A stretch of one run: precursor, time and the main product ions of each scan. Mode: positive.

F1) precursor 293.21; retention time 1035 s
275.1999 = 100%; 163.1115 = 38%; 273.8178 = 28%; 249.2207 = 22%; 257.1890 = 9%; 177.1272 = 7%; 223.1324 = 6%; 247.2056 = 5%; 284.0779 = 4%; 251.1632 = 4%; 189.1104 = 4%; 229.1951 = 3%; 149.0965 = 3%; 252.0857 = 3%

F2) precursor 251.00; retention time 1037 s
174.9920 = 100%; 98.9842 = 74%; 204.1960 = 4%; 199.1773 = 3%

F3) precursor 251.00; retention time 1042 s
174.9921 = 100%; 98.9843 = 73%; 199.1823 = 4%

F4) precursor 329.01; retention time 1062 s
252.9968 = 100%; 251.0000 = 55%; 174.9920 = 38%; 176.9890 = 18%; 98.9842 = 17%; 252.0033 = 7%

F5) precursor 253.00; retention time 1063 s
98.9844 = 100%; 176.9892 = 69%; 174.9923 = 68%; 175.9956 = 4%

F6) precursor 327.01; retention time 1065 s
251.0001 = 100%; 174.9921 = 35%; 98.9844 = 11%

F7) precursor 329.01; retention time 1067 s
252.9969 = 100%; 251.0002 = 56%; 174.9921 = 37%; 176.9891 = 18%; 98.9843 = 17%; 252.0034 = 7%

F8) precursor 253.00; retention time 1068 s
98.9843 = 100%; 174.9921 = 69%; 176.9891 = 67%; 175.9955 = 4%

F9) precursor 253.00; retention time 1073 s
98.9843 = 100%; 174.9921 = 67%; 176.9891 = 67%; 175.9953 = 4%

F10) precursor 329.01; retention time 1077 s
252.9967 = 100%; 250.9999 = 54%; 174.9920 = 34%; 176.9889 = 17%; 98.9842 = 16%; 252.0032 = 8%; 273.8177 = 5%

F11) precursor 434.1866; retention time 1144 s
259.1228 = 100%; 317.1283 = 36%; 305.1282 = 10%

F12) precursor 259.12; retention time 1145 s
244.0995 = 100%; 257.1073 = 51%; 242.0964 = 48%; 232.1120 = 27%; 218.0963 = 20%; 256.0999 = 12%; 243.0917 = 9%; 142.0653 = 8%; 166.0651 = 8%; 217.0886 = 7%; 243.1049 = 6%; 167.0732 = 6%; 230.0973 = 4%

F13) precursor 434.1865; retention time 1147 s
259.1230 = 100%; 317.1285 = 35%; 305.1284 = 10%

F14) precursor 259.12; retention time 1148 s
244.0996 = 100%; 257.1074 = 52%; 242.0965 = 49%; 232.1124 = 22%; 218.0965 = 19%; 256.0997 = 13%; 243.0920 = 9%; 217.0889 = 7%; 230.0973 = 5%; 166.0655 = 5%; 243.1034 = 5%; 142.0654 = 4%; 167.0734 = 4%; 241.0892 = 3%; 199.1755 = 3%; 252.0813 = 3%; 204.1925 = 3%

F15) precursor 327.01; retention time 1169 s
251.0001 = 100%; 174.9922 = 29%; 280.1444 = 11%; 98.9843 = 8%

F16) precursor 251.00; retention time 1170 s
174.9921 = 100%; 98.9842 = 80%; 199.1719 = 4%; 204.1939 = 4%

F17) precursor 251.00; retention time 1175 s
174.9919 = 100%; 98.9842 = 73%; 204.1917 = 4%; 128.9699 = 3%; 116.9943 = 3%

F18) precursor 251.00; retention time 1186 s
174.9921 = 100%; 98.9843 = 69%; 204.1953 = 4%

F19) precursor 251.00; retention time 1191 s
174.9920 = 100%; 98.9842 = 73%; 199.1754 = 5%; 200.0833 = 3%

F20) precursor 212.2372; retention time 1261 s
212.2372 = 100%; 199.1708 = 10%; 204.1970 = 9%; 75.0056 = 6%; 176.1410 = 6%; 56.9863 = 6%; 157.0358 = 6%; 86.0633 = 6%; 210.1239 = 5%; 78.9740 = 5%; 58.0224 = 5%

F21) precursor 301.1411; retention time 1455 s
245.0786 = 100%; 273.8181 = 38%; 185.0712 = 8%; 246.0819 = 7%; 252.0603 = 6%; 204.1979 = 5%; 264.1047 = 5%; 284.0783 = 5%; 265.7646 = 4%; 213.0661 = 4%; 244.7962 = 4%; 222.0522 = 4%; 252.0497 = 4%; 236.0177 = 4%; 83.9176 = 4%; 96.1069 = 3%; 225.8304 = 3%; 157.0999 = 3%

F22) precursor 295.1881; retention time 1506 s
189.0544 = 100%; 273.8176 = 53%; 147.0441 = 26%; 189.0911 = 19%; 277.2160 = 14%; 199.1871 = 10%; 190.0575 = 9%; 284.0783 = 8%; 171.0439 = 7%; 133.0642 = 7%; 265.8207 = 6%; 252.0971 = 6%; 293.1045 = 5%; 199.1724 = 5%; 84.9616 = 5%; 140.9693 = 5%; 114.0347 = 5%; 202.9368 = 5%; 207.8956 = 5%; 234.7834 = 5%; 77.0566 = 4%; 220.1214 = 4%

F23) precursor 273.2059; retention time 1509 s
259.1898 = 100%; 217.1431 = 56%; 203.1274 = 30%; 185.1170 = 10%; 139.1117 = 4%; 149.0960 = 4%

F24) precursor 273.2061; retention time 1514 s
259.1899 = 100%; 217.1431 = 54%; 203.1274 = 29%; 185.1170 = 9%; 139.1117 = 5%; 149.0960 = 3%

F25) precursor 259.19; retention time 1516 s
259.1899 = 100%; 203.1274 = 35%; 185.1170 = 10%; 204.1968 = 3%; 252.0759 = 3%; 237.0504 = 3%; 229.2474 = 2%; 211.8506 = 2%; 75.9926 = 2%; 105.9692 = 2%; 212.0278 = 2%; 233.1780 = 2%; 174.0850 = 2%; 76.0252 = 2%; 85.0999 = 2%; 65.0284 = 2%

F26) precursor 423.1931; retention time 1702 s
279.1742 = 100%; 301.1561 = 47%; 133.0648 = 27%; 273.8181 = 21%; 280.1775 = 18%; 302.1590 = 8%; 239.1488 = 7%; 319.1673 = 6%; 240.1519 = 4%; 284.0785 = 4%; 329.2722 = 4%; 405.2626 = 4%

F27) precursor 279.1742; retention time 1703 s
133.0650 = 100%; 273.8181 = 48%; 264.1041 = 8%; 199.1879 = 8%; 134.0678 = 8%; 187.9459 = 6%; 252.0974 = 5%; 75.0099 = 5%; 81.1067 = 5%; 104.1396 = 5%; 233.1700 = 5%; 88.1056 = 4%; 212.1166 = 4%; 257.3127 = 4%; 85.9603 = 4%; 95.0773 = 4%; 113.9302 = 4%

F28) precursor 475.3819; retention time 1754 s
457.3712 = 100%; 439.3605 = 38%; 413.3815 = 36%; 245.1571 = 14%; 273.8182 = 8%; 411.3659 = 7%

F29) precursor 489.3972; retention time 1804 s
471.3862 = 100%; 427.3964 = 59%; 453.3761 = 20%; 273.8180 = 12%; 247.1725 = 8%; 472.3891 = 8%; 428.3999 = 6%

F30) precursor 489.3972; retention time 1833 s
471.3867 = 100%; 427.3967 = 42%; 453.3764 = 36%; 245.1572 = 11%; 472.3904 = 7%; 425.3806 = 7%; 428.4003 = 3%

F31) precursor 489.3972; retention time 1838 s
471.3854 = 100%; 427.3956 = 40%; 453.3750 = 39%; 245.1565 = 14%; 425.3802 = 8%

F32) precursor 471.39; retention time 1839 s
453.3750 = 100%; 427.3957 = 89%; 425.3800 = 27%; 245.1564 = 24%; 273.8177 = 12%

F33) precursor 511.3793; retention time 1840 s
449.3776 = 100%; 450.3808 = 29%; 493.3674 = 16%; 447.3797 = 11%; 494.3696 = 5%

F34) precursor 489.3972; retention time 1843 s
471.3856 = 100%; 453.3752 = 42%; 427.3958 = 36%; 245.1565 = 15%; 425.3805 = 9%

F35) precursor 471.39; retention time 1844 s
453.3751 = 100%; 427.3957 = 88%; 425.3804 = 30%; 245.1564 = 23%; 273.8174 = 17%; 284.0783 = 3%

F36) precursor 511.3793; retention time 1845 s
449.3775 = 100%; 450.3807 = 30%; 493.3672 = 16%; 273.8174 = 11%; 447.3794 = 10%; 494.3714 = 5%

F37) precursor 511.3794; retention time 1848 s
449.3777 = 100%; 450.3811 = 28%; 493.3679 = 17%; 273.8177 = 14%; 447.3800 = 10%; 494.3712 = 5%; 448.3813 = 3%

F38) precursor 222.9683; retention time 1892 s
160.9763 = 100%; 98.9841 = 15%; 124.9997 = 11%; 204.1975 = 10%; 185.0262 = 6%; 214.0927 = 6%; 210.8199 = 6%; 50.9294 = 6%; 82.0830 = 6%; 54.9878 = 6%; 52.0581 = 5%

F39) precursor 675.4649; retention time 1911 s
419.2240 = 100%; 273.8176 = 55%; 675.4634 = 21%; 420.2266 = 17%; 645.3544 = 14%; 448.1605 = 8%; 284.0768 = 8%; 264.1035 = 8%; 587.4147 = 7%; 329.3549 = 6%; 459.8129 = 6%; 400.0457 = 6%; 265.7678 = 6%; 565.9392 = 6%; 565.6912 = 5%; 265.8121 = 5%; 252.0902 = 5%; 532.8607 = 5%; 621.3789 = 5%; 465.7369 = 5%; 245.8929 = 5%; 334.3246 = 5%; 293.1820 = 5%; 204.2005 = 5%; 519.0577 = 5%; 606.2007 = 5%; 650.0137 = 4%

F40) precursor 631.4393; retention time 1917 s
375.1981 = 100%; 273.8173 = 56%; 376.1998 = 13%; 204.2030 = 12%; 329.2424 = 11%; 284.0773 = 10%; 252.0765 = 9%; 543.3837 = 8%; 199.1696 = 7%; 544.8710 = 6%; 573.8598 = 6%; 273.9707 = 6%; 410.8973 = 6%; 265.7572 = 6%; 218.1553 = 6%; 294.8587 = 6%; 299.2303 = 5%; 197.9187 = 5%; 488.4471 = 5%; 229.8567 = 5%; 538.5454 = 5%; 303.2067 = 5%; 199.8111 = 5%; 361.4139 = 5%; 263.2153 = 5%

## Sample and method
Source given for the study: Bacteria
Instrument: LTQ Orbitrap
Material: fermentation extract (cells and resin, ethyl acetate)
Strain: isolate KP019
Method: LTQ Orbitrap positive mode
Medium: ISP-2 broth with sea salt
Data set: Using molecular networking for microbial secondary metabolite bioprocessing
